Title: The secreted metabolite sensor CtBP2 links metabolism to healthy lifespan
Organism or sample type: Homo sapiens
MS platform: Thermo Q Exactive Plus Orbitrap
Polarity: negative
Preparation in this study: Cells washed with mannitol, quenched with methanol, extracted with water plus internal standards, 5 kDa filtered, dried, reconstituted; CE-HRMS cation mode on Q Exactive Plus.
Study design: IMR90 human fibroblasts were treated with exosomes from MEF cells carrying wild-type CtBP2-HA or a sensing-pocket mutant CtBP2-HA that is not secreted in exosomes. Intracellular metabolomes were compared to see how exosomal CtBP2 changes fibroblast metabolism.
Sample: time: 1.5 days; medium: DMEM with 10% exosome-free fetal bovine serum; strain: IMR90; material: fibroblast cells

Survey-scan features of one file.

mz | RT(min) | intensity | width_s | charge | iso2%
991.693 | 5.49 | 1.2e4 | 5 | 1 | -
741.071 | 5.49 | 1.1e4 | 4 | 3 | -
992.094 | 5.49 | 7.3e3 | 3 | - | -
221.060 | 5.50 | 2.6e5 | 6 | 1 | 4
319.037 | 5.50 | 7.3e4 | 6 | 1 | 5
155.002 | 5.50 | 1.2e4 | 39 | - | -
341.146 | 5.50 | 8.4e3 | 5 | 1 | -
710.944 | 5.50 | 7.0e3 | 9 | - | -
134.028 | 5.50 | 5.1e3 | 6 | - | -
443.127 | 5.50 | 4.9e3 | 3 | - | -
417.014 | 5.51 | 2.3e4 | 7 | 1 | -
311.055 | 5.51 | 1.8e4 | 8 | 1 | -
176.936 | 5.51 | 1.7e4 | 3 | - | -
514.991 | 5.51 | 8.9e3 | 7 | - | -
826.241 | 5.51 | 5.1e3 | 4 | - | -
808.921 | 5.52 | 5.3e3 | 7 | - | -
826.074 | 5.52 | 4.9e3 | 5 | 3 | -
88.988 | 5.53 | 1.6e5 | 4 | - | -
75.562 | 5.54 | 1.7e4 | 4 | - | -
284.942 | 5.54 | 1.3e4 | 25 | - | -
614.241 | 5.54 | 1.1e4 | 3 | 1 | -
598.182 | 5.55 | 5.5e3 | 3 | 1 | -
88.988 | 5.55 | 1.2e5 | 3 | - | -
194.946 | 5.58 | 2.1e5 | 33 | - | -
176.936 | 5.58 | 3.0e4 | 4 | - | -
651.072 | 5.58 | 4.4e3 | 5 | - | -
88.988 | 5.59 | 1.6e5 | 3 | 1 | -
292.923 | 5.59 | 1.1e5 | 22 | - | -
390.900 | 5.59 | 4.4e4 | 21 | - | -
357.141 | 5.59 | 4.1e4 | 6 | 1 | -
488.877 | 5.59 | 2.2e4 | 21 | - | -
98.974 | 5.59 | 7.2e3 | 9 | - | -
96.960 | 5.59 | 4.5e3 | 2 | - | -
610.799 | 5.60 | 2.3e4 | 20 | - | -
586.854 | 5.60 | 1.7e4 | 17 | - | -
455.118 | 5.60 | 1.4e4 | 6 | 1 | -
158.925 | 5.60 | 7.0e3 | 23 | - | -
684.830 | 5.60 | 6.6e3 | 17 | - | -
447.137 | 5.60 | 6.0e3 | 6 | 1 | -
553.095 | 5.60 | 5.5e3 | 6 | 1 | -
186.965 | 5.61 | 1.7e5 | 15 | 1 | -
75.562 | 5.61 | 1.6e4 | 4 | - | -
276.960 | 5.61 | 4.8e3 | 8 | - | -
671.262 | 5.62 | 1.3e4 | 4 | 1 | -
243.098 | 5.62 | 5.5e3 | 7 | - | -
98.974 | 5.63 | 6.9e3 | 4 | - | -
108.996 | 5.65 | 2.7e4 | 2 | - | -
73.029 | 5.66 | 1.1e4 | 30 | - | -
657.247 | 5.66 | 8.2e3 | 3 | 1 | -
452.188 | 5.68 | 7.1e3 | 4 | 1 | -
75.562 | 5.68 | 1.8e4 | 8 | - | -
155.002 | 5.68 | 1.4e4 | 60 | - | -
108.996 | 5.69 | 3.3e4 | 5 | - | -
438.173 | 5.70 | 8.2e3 | 3 | 1 | -
98.974 | 5.70 | 7.1e3 | 4 | - | -
412.882 | 5.70 | 5.4e3 | 21 | - | -
76.970 | 5.71 | 1.5e4 | 17 | - | -
151.040 | 5.73 | 1.9e4 | 4 | 1 | -
180.033 | 5.76 | 4.0e4 | 4 | 1 | 5
314.905 | 5.76 | 5.5e3 | 20 | - | -
278.010 | 5.77 | 1.3e4 | 3 | - | -
110.985 | 5.77 | 9.5e3 | 126 | - | -
603.278 | 5.77 | 7.0e3 | 3 | 1 | -
88.988 | 5.78 | 8.6e4 | 3 | - | -
176.936 | 5.78 | 2.2e4 | 3 | - | -
98.974 | 5.78 | 6.1e3 | 5 | - | -
260.125 | 5.80 | 9.7e3 | 3 | - | -
216.928 | 5.80 | 7.8e3 | 21 | - | -
76.970 | 5.81 | 1.7e4 | 5 | - | -
94.981 | 5.81 | 3.9e4 | 2 | - | -
334.879 | 5.81 | 7.4e3 | 9 | - | -
236.903 | 5.81 | 6.7e3 | 9 | - | -
432.856 | 5.81 | 4.9e3 | 11 | - | -
512.822 | 5.82 | 1.3e4 | 20 | 1 | -
564.303 | 5.82 | 6.0e3 | 3 | 1 | -
632.204 | 5.84 | 5.6e3 | 3 | - | -
88.988 | 5.85 | 6.3e4 | 5 | - | -
76.970 | 5.85 | 1.7e4 | 5 | - | -
651.192 | 5.85 | 4.9e3 | 5 | 1 | -
94.981 | 5.86 | 4.4e4 | 5 | - | -
108.996 | 5.86 | 3.6e4 | 9 | - | -
75.561 | 5.86 | 1.7e4 | 5 | - | -
619.288 | 5.87 | 1.6e4 | 5 | 1 | -
452.167 | 5.87 | 1.2e4 | 3 | 1 | -
595.288 | 5.87 | 6.3e3 | 4 | 1 | -
569.273 | 5.87 | 5.2e3 | 4 | 1 | -
1005.021 | 5.87 | 4.8e3 | 2 | - | -
956.034 | 5.88 | 2.3e4 | 5 | 1 | -
907.044 | 5.88 | 7.6e3 | 4 | 2 | -
79.012 | 5.88 | 4.5e3 | 2 | - | -
73.569 | 5.89 | 1.2e5 | 2 | - | -
752.097 | 5.89 | 3.9e4 | 4 | 1 | 7
84.455 | 5.89 | 2.1e4 | 3 | - | -
711.089 | 5.90 | 1.9e5 | 3 | 2 | -
662.603 | 5.90 | 1.6e5 | 2 | 1 | -
540.054 | 5.90 | 1.3e5 | 3 | 1 | 4
858.056 | 5.90 | 1.0e5 | 5 | 1 | 8
758.090 | 5.90 | 9.7e4 | 4 | 1 | -
993.657 | 5.90 | 5.7e4 | 2 | 2 | -
682.014 | 5.90 | 3.9e4 | 4 | 1 | -
1042.645 | 5.90 | 3.7e4 | 2 | 2 | -
73.568 | 5.90 | 2.7e4 | 3 | - | -
73.680 | 5.90 | 1.9e4 | 2 | - | -
710.009 | 5.90 | 1.2e4 | 5 | 1 | -
79.012 | 5.90 | 8.0e3 | 2 | - | -
710.095 | 5.90 | 7.1e3 | 2 | 2 | -
84.567 | 5.90 | 4.5e3 | 4 | - | -
73.569 | 5.91 | 1.1e5 | 2 | - | -
201.124 | 5.91 | 7.0e3 | 3 | - | -
782.061 | 5.91 | 6.2e3 | 4 | - | -
274.141 | 5.94 | 2.0e4 | 3 | 1 | -
260.125 | 5.94 | 7.7e3 | 7 | - | -
88.988 | 5.95 | 5.2e4 | 12 | - | -
216.099 | 5.95 | 8.5e3 | 3 | - | -
492.194 | 5.95 | 7.1e3 | 3 | - | -
154.947 | 5.95 | 5.4e3 | 23 | - | -
302.147 | 5.95 | 4.5e3 | 4 | - | -
94.981 | 5.96 | 4.8e4 | 5 | - | -
186.965 | 5.96 | 4.5e4 | 7 | - | -
76.970 | 5.96 | 1.9e4 | 8 | - | -
202.083 | 5.96 | 6.0e3 | 5 | - | -
75.562 | 5.97 | 1.8e4 | 10 | - | -
567.701 | 5.98 | 7.0e3 | 3 | 2 | -
560.694 | 5.99 | 7.4e3 | 3 | 2 | -
447.209 | 5.99 | 7.0e3 | 4 | 1 | -
529.170 | 6.00 | 5.6e3 | 3 | - | -
207.044 | 6.00 | 1.5e4 | 3 | - | -
258.146 | 6.00 | 1.4e4 | 4 | 1 | -
243.171 | 6.00 | 1.1e4 | 5 | 1 | -
288.131 | 6.00 | 6.8e3 | 3 | - | -
305.021 | 6.00 | 6.8e3 | 3 | - | -
418.183 | 6.00 | 4.4e3 | 4 | - | -
176.936 | 6.01 | 2.8e4 | 3 | - | -
433.194 | 6.02 | 4.4e3 | 3 | - | -
94.981 | 6.03 | 4.3e4 | 5 | - | -
108.996 | 6.03 | 3.8e4 | 8 | - | -
186.965 | 6.04 | 4.4e4 | 4 | - | -
174.947 | 6.04 | 3.9e4 | 7 | - | -
635.679 | 6.04 | 4.9e3 | 4 | 2 | -
435.173 | 6.04 | 4.8e3 | 3 | - | -
284.942 | 6.04 | 4.8e3 | 10 | - | -
586.854 | 6.06 | 1.5e4 | 40 | - | -
547.282 | 6.06 | 6.4e3 | 5 | 1 | -
404.167 | 6.06 | 5.9e3 | 4 | 1 | -
292.923 | 6.06 | 1.1e5 | 53 | - | -
485.282 | 6.06 | 5.9e4 | 5 | 1 | 7
390.900 | 6.06 | 5.2e4 | 53 | - | -
488.877 | 6.06 | 2.6e4 | 52 | - | -
76.970 | 6.06 | 1.6e4 | 3 | - | -
98.974 | 6.06 | 7.7e3 | 18 | - | -
583.259 | 6.06 | 6.5e3 | 5 | 1 | -
194.946 | 6.07 | 2.4e5 | 55 | - | -
229.156 | 6.07 | 2.0e4 | 4 | 1 | -
244.130 | 6.07 | 1.3e4 | 5 | 1 | -
216.928 | 6.07 | 9.7e3 | 54 | - | -
479.197 | 6.07 | 7.5e3 | 3 | 1 | -
487.665 | 6.08 | 5.6e3 | 4 | 2 | -
421.157 | 6.08 | 4.7e3 | 3 | - | -
201.124 | 6.09 | 9.3e3 | 4 | - | -
158.925 | 6.09 | 8.7e3 | 55 | - | -
444.118 | 6.09 | 5.1e3 | 3 | - | -
174.947 | 6.10 | 3.8e4 | 4 | - | -
176.936 | 6.10 | 3.5e4 | 39 | - | -
307.115 | 6.10 | 2.4e4 | 3 | 1 | -
405.091 | 6.10 | 1.2e4 | 3 | 1 | -
510.859 | 6.10 | 5.5e3 | 52 | - | -
503.068 | 6.10 | 5.4e3 | 3 | - | -
75.562 | 6.11 | 1.7e4 | 2 | - | -
439.157 | 6.11 | 6.9e3 | 4 | - | -
683.054 | 6.11 | 5.6e3 | 3 | - | -
547.121 | 6.12 | 1.8e4 | 3 | 1 | -
487.100 | 6.12 | 1.5e4 | 3 | 1 | -
585.076 | 6.12 | 1.3e4 | 3 | 1 | -
145.062 | 6.13 | 1.7e4 | 4 | - | -
76.970 | 6.13 | 1.6e4 | 4 | - | -
247.112 | 6.13 | 9.8e3 | 4 | 1 | -
231.135 | 6.13 | 9.3e3 | 4 | - | -
445.157 | 6.13 | 8.5e3 | 3 | - | -
568.268 | 6.13 | 5.0e3 | 5 | 1 | -
187.109 | 6.14 | 1.6e4 | 3 | - | -
326.124 | 6.14 | 4.6e3 | 4 | - | -
217.119 | 6.15 | 7.2e4 | 4 | 1 | 1
315.096 | 6.15 | 1.2e4 | 3 | - | -
494.252 | 6.16 | 5.6e3 | 4 | 1 | -
412.146 | 6.16 | 4.6e3 | 3 | - | -
387.117 | 6.17 | 8.6e4 | 3 | 1 | 2
94.981 | 6.17 | 4.3e4 | 8 | - | -
108.996 | 6.17 | 3.3e4 | 7 | - | -
485.094 | 6.17 | 1.1e4 | 3 | - | -
583.071 | 6.17 | 9.1e3 | 3 | 1 | -
75.562 | 6.19 | 1.7e4 | 4 | - | -
173.093 | 6.19 | 9.7e3 | 4 | 1 | -
448.113 | 6.19 | 1.3e4 | 3 | 1 | -
315.254 | 6.20 | 6.6e3 | 3 | 1 | -
154.947 | 6.20 | 5.0e3 | 10 | - | -
376.101 | 6.22 | 2.8e4 | 3 | - | -
425.138 | 6.22 | 1.1e4 | 4 | 1 | -
474.078 | 6.22 | 7.2e3 | 3 | - | -
108.996 | 6.23 | 3.6e4 | 6 | - | -
174.947 | 6.23 | 3.5e4 | 7 | - | -
203.104 | 6.23 | 8.3e3 | 3 | - | -
379.172 | 6.24 | 7.3e3 | 3 | - | -
445.053 | 6.25 | 2.0e5 | 3 | 1 | 2
543.030 | 6.25 | 3.3e4 | 3 | 1 | -
641.007 | 6.25 | 1.9e4 | 3 | 1 | -
76.970 | 6.25 | 1.6e4 | 10 | - | -
738.983 | 6.25 | 1.3e4 | 3 | 1 | -
80.963 | 6.25 | 4.9e3 | 31 | - | -
836.962 | 6.25 | 4.8e3 | 3 | - | -
418.102 | 6.26 | 1.2e4 | 3 | 1 | -
98.974 | 6.26 | 6.3e3 | 6 | - | -
293.151 | 6.26 | 5.8e3 | 3 | - | -
299.259 | 6.26 | 4.4e3 | 5 | - | -
308.125 | 6.27 | 6.7e3 | 3 | - | -
327.135 | 6.27 | 4.5e3 | 4 | - | -
135.045 | 6.28 | 9.6e3 | 3 | - | -
429.058 | 6.28 | 8.8e3 | 3 | - | -
610.799 | 6.29 | 2.5e4 | 40 | - | -
445.126 | 6.29 | 7.8e3 | 4 | 2 | -
297.243 | 6.30 | 1.8e4 | 4 | 1 | -
295.228 | 6.30 | 8.0e3 | 3 | - | -
383.113 | 6.32 | 5.9e3 | 3 | 1 | -
174.947 | 6.33 | 3.8e4 | 13 | - | -
75.562 | 6.33 | 1.9e4 | 3 | - | -
88.988 | 6.33 | 1.5e4 | 9 | - | -
236.903 | 6.33 | 1.2e4 | 44 | - | -
314.905 | 6.33 | 6.7e3 | 54 | - | -
329.190 | 6.33 | 5.2e3 | 3 | - | -
344.979 | 6.33 | 4.6e3 | 51 | - | -
342.119 | 6.33 | 4.6e3 | 3 | - | -
94.981 | 6.34 | 4.5e4 | 9 | - | -
131.046 | 6.34 | 2.3e4 | 4 | 1 | -
334.879 | 6.34 | 1.6e4 | 49 | - | -
280.104 | 6.34 | 9.9e3 | 3 | 1 | -
229.023 | 6.34 | 6.3e3 | 4 | - | -
378.080 | 6.34 | 5.6e3 | 3 | - | -
277.156 | 6.36 | 1.3e4 | 3 | 1 | -
386.237 | 6.36 | 8.1e3 | 5 | - | -
271.228 | 6.36 | 6.1e3 | 4 | 1 | -
286.060 | 6.38 | 1.6e4 | 3 | - | -
98.974 | 6.38 | 7.8e3 | 9 | - | -
421.226 | 6.38 | 5.9e3 | 4 | 1 | -
335.075 | 6.38 | 1.4e4 | 3 | 1 | -
378.134 | 6.38 | 1.1e4 | 3 | - | -
273.120 | 6.38 | 7.5e3 | 4 | 1 | -
326.124 | 6.40 | 6.3e3 | 3 | - | -
76.970 | 6.41 | 1.9e4 | 9 | - | -
529.013 | 6.42 | 1.7e4 | 3 | - | -
171.077 | 6.42 | 4.8e3 | 3 | - | -
333.059 | 6.43 | 2.1e5 | 3 | 1 | 2
431.036 | 6.43 | 2.8e4 | 4 | 1 | 4
626.990 | 6.43 | 1.1e4 | 4 | - | -
154.947 | 6.43 | 5.0e3 | 21 | - | -
377.113 | 6.45 | 1.6e4 | 4 | 1 | -
475.090 | 6.45 | 5.0e3 | 3 | - | -
364.118 | 6.45 | 1.2e4 | 3 | 1 | -
265.119 | 6.45 | 5.4e3 | 4 | 1 | -
324.093 | 6.46 | 5.3e4 | 3 | 1 | -
378.097 | 6.46 | 1.5e4 | 3 | 1 | -
422.070 | 6.46 | 1.2e4 | 3 | - | -
376.118 | 6.46 | 1.1e4 | 3 | - | -
618.024 | 6.46 | 5.0e3 | 4 | - | -
353.200 | 6.46 | 4.9e3 | 4 | 1 | -
289.166 | 6.47 | 2.3e4 | 3 | 1 | -
231.135 | 6.47 | 1.7e4 | 4 | 1 | -
601.045 | 6.47 | 8.1e3 | 4 | - | -
520.047 | 6.47 | 6.7e3 | 3 | - | -
307.115 | 6.48 | 6.0e4 | 3 | 1 | -
405.091 | 6.48 | 2.2e4 | 4 | 1 | -
503.068 | 6.48 | 1.1e4 | 4 | 1 | -
187.072 | 6.48 | 5.3e3 | 3 | - | -
308.098 | 6.49 | 1.6e5 | 3 | 1 | 2
406.075 | 6.49 | 4.6e4 | 3 | 1 | -
504.052 | 6.49 | 2.7e4 | 3 | 1 | -
602.029 | 6.49 | 2.5e4 | 3 | 1 | -
277.181 | 6.49 | 8.5e3 | 3 | 1 | -
291.120 | 6.49 | 8.4e3 | 4 | - | -
700.006 | 6.49 | 5.5e3 | 3 | - | -
181.029 | 6.49 | 5.1e3 | 4 | - | -
343.091 | 6.50 | 5.2e4 | 3 | 1 | -
76.970 | 6.50 | 1.7e4 | 4 | - | -
269.212 | 6.50 | 1.1e4 | 4 | 1 | -
441.068 | 6.50 | 4.9e3 | 3 | - | -
108.996 | 6.51 | 3.5e4 | 9 | - | -
251.104 | 6.51 | 7.1e3 | 4 | - | -
390.097 | 6.51 | 1.3e4 | 3 | 1 | -
246.109 | 6.51 | 9.4e3 | 4 | - | -
412.882 | 6.53 | 7.0e3 | 53 | - | -
414.845 | 6.53 | 6.0e3 | 39 | - | -
94.981 | 6.54 | 4.5e4 | 9 | - | -
290.088 | 6.54 | 2.2e4 | 3 | 1 | -
388.065 | 6.54 | 1.1e4 | 3 | 1 | -
75.562 | 6.55 | 1.9e4 | 17 | - | -
512.822 | 6.55 | 1.8e4 | 52 | - | -
257.151 | 6.55 | 1.0e4 | 3 | - | -
371.059 | 6.55 | 8.4e3 | 3 | - | -
352.890 | 6.55 | 5.0e3 | 45 | - | -
327.086 | 6.55 | 4.8e3 | 3 | - | -
254.913 | 6.56 | 6.7e3 | 47 | - | -
217.119 | 6.57 | 6.5e3 | 4 | - | -
327.233 | 6.57 | 5.1e3 | 9 | - | -
216.099 | 6.57 | 4.4e3 | 4 | - | -
280.104 | 6.58 | 3.2e4 | 4 | 1 | -
378.080 | 6.58 | 1.4e4 | 4 | 1 | -
476.057 | 6.58 | 7.3e3 | 3 | - | -
574.034 | 6.58 | 7.3e3 | 3 | - | -
289.115 | 6.58 | 1.1e5 | 3 | 1 | 2
387.092 | 6.58 | 3.0e4 | 3 | 1 | -
271.105 | 6.58 | 1.3e4 | 4 | 1 | -
485.069 | 6.58 | 1.2e4 | 3 | - | -
293.099 | 6.58 | 1.1e4 | 5 | - | -
279.233 | 6.58 | 1.1e4 | 7 | 1 | -
583.046 | 6.58 | 1.0e4 | 3 | - | -
391.076 | 6.58 | 5.2e3 | 5 | - | -
303.233 | 6.58 | 4.8e3 | 8 | 1 | -
108.996 | 6.60 | 3.7e4 | 7 | - | -
174.947 | 6.60 | 3.6e4 | 15 | - | -
534.990 | 6.60 | 6.9e3 | 4 | - | -
241.059 | 6.61 | 7.0e4 | 4 | 1 | 2
253.217 | 6.61 | 2.3e4 | 5 | 1 | -
76.970 | 6.61 | 1.7e4 | 4 | - | -
339.036 | 6.61 | 1.2e4 | 4 | - | -
437.013 | 6.61 | 6.0e3 | 4 | - | -
288.127 | 6.61 | 4.6e3 | 3 | - | -
275.125 | 6.63 | 7.0e4 | 4 | 1 | -
94.981 | 6.63 | 4.5e4 | 3 | - | -
311.168 | 6.63 | 3.3e4 | 12 | - | -
242.176 | 6.63 | 1.2e4 | 3 | - | -
270.065 | 6.63 | 8.8e3 | 3 | - | -
232.094 | 6.63 | 8.4e3 | 5 | - | -
257.114 | 6.63 | 6.1e3 | 3 | - | -
325.184 | 6.64 | 1.7e4 | 19 | - | -
373.101 | 6.64 | 1.2e4 | 4 | - | -
320.092 | 6.64 | 9.6e4 | 4 | 1 | 5
108.996 | 6.64 | 3.0e4 | 2 | - | -
418.069 | 6.64 | 2.1e4 | 3 | 1 | -
516.046 | 6.64 | 7.6e3 | 3 | - | -
696.022 | 6.64 | 6.7e3 | 4 | - | -
304.115 | 6.65 | 1.6e5 | 4 | 1 | 2
402.092 | 6.65 | 2.9e4 | 4 | 1 | -
500.069 | 6.65 | 1.0e4 | 4 | - | -
598.045 | 6.65 | 7.8e3 | 4 | - | -
614.022 | 6.65 | 5.1e3 | 4 | - | -
290.088 | 6.66 | 5.0e3 | 3 | - | -
282.065 | 6.67 | 1.7e4 | 3 | 1 | -
380.042 | 6.67 | 1.5e4 | 3 | 1 | -
251.202 | 6.67 | 9.0e3 | 3 | 1 | -
386.097 | 6.67 | 6.6e3 | 4 | - | -
312.172 | 6.67 | 6.3e3 | 10 | - | -
478.019 | 6.67 | 5.8e3 | 3 | - | -
288.120 | 6.68 | 4.7e4 | 4 | 1 | -
75.562 | 6.68 | 1.7e4 | 7 | - | -
266.088 | 6.68 | 1.1e4 | 3 | - | -
221.131 | 6.68 | 9.1e3 | 3 | - | -
423.161 | 6.68 | 6.3e3 | 17 | - | -
202.083 | 6.68 | 4.9e3 | 4 | - | -
259.105 | 6.68 | 4.5e3 | 3 | - | -
108.996 | 6.69 | 3.7e4 | 8 | - | -
76.970 | 6.69 | 1.5e4 | 2 | - | -
409.145 | 6.69 | 1.2e4 | 11 | - | -
463.026 | 6.70 | 1.1e4 | 4 | 1 | -
309.174 | 6.70 | 8.0e3 | 5 | 1 | -
664.945 | 6.70 | 5.7e3 | 3 | - | -
273.038 | 6.71 | 1.9e5 | 3 | 1 | 2
267.072 | 6.71 | 4.0e4 | 3 | 1 | -
371.015 | 6.71 | 2.8e4 | 3 | 1 | -
566.968 | 6.71 | 1.7e4 | 3 | - | -
365.049 | 6.71 | 1.6e4 | 3 | - | -
468.992 | 6.71 | 1.6e4 | 4 | 1 | -
561.002 | 6.71 | 8.9e3 | 4 | - | -
249.186 | 6.72 | 5.2e3 | 4 | - | -
259.130 | 6.73 | 2.7e4 | 4 | 1 | -
290.099 | 6.73 | 8.4e3 | 3 | - | -
227.201 | 6.74 | 5.3e4 | 3 | - | -
96.960 | 6.74 | 7.0e3 | 8 | - | -
211.134 | 6.74 | 6.6e3 | 3 | - | -
96.968 | 6.74 | 5.5e3 | 6 | - | -
357.106 | 6.74 | 4.8e3 | 4 | - | -
94.981 | 6.75 | 4.5e4 | 18 | - | -
176.936 | 6.75 | 3.2e4 | 11 | - | -
76.970 | 6.75 | 1.6e4 | 4 | - | -
141.017 | 6.75 | 1.4e4 | 102 | - | -
432.856 | 6.75 | 8.3e3 | 44 | - | -
225.186 | 6.75 | 6.0e3 | 4 | 1 | -
297.153 | 6.76 | 2.1e4 | 9 | 1 | -
328.045 | 6.76 | 7.8e3 | 3 | - | -
98.974 | 6.76 | 6.4e3 | 20 | - | -
154.947 | 6.76 | 4.6e3 | 4 | - | -
274.104 | 6.77 | 1.9e4 | 4 | 1 | -
228.205 | 6.77 | 7.9e3 | 5 | - | -
286.060 | 6.77 | 2.2e5 | 3 | 1 | 4
384.037 | 6.77 | 3.9e4 | 4 | 1 | 5
166.018 | 6.77 | 3.5e4 | 4 | 1 | 4
579.990 | 6.77 | 1.6e4 | 3 | 1 | -
677.967 | 6.77 | 1.0e4 | 3 | 1 | -
395.129 | 6.77 | 7.0e3 | 9 | 1 | -
205.083 | 6.77 | 4.7e3 | 4 | - | -
75.562 | 6.78 | 1.7e4 | 9 | - | -
482.013 | 6.78 | 1.1e4 | 4 | - | -
775.945 | 6.78 | 4.5e3 | 3 | - | -
